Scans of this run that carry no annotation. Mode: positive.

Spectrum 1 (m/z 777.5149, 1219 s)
strong (>30%): 157.121 759.568 197.080 226.951
medium (5-30%): 352.899 438.288 774.580 99.080 158.963 273.203

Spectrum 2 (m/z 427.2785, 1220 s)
strong (>30%): 298.167 382.230 299.167
medium (5-30%): 167.101 383.244 409.282 213.111 185.113 168.113 410.286

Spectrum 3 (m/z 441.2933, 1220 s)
strong (>30%): 312.182 396.251
medium (5-30%): 423.298 313.187 382.239 227.125 103.122 199.132 125.097 298.168

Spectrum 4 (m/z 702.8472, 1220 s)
strong (>30%): 698.989 699.494 226.949 699.998
medium (5-30%): 700.487 158.960 377.254 701.006 133.086 698.479

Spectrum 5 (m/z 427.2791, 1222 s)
strong (>30%): 298.164 382.238
medium (5-30%): 280.155 381.286 383.243 409.274 364.218 270.169 167.105 337.212

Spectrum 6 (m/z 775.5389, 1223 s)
strong (>30%): 759.560 157.118 313.197 226.944 773.573 177.112 760.558 773.515 175.131 197.074

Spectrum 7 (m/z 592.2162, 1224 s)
strong (>30%): 551.205 552.204 523.210 569.213 553.202 308.296 533.199
medium (5-30%): 554.203 505.201 570.230

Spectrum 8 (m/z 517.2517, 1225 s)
strong (>30%): 499.256 473.278
medium (5-30%): 500.257 445.275 471.259 481.247 474.277 206.048 131.008 140.060

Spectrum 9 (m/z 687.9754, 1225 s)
strong (>30%): 539.248 540.252
medium (5-30%): 685.439 686.439 555.246 115.110 570.219 369.261 551.235 619.178

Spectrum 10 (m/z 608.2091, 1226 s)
strong (>30%): 567.205 585.209 569.201 570.205 568.205
medium (5-30%): 549.187 521.192 384.104 603.218 550.190

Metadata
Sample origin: Pseudoalteromonas sp. with Staphylococcus aureus
MS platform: maXis
Strain: CO325X
Treatment: co-culture with Staphylococcus aureus
Extract: ethyl acetate
Medium: M1 agar
Title: Pseudoalteromonas sp. genome mining.
Tags: Pseudoalteromonas PKS NRPS
MassIVE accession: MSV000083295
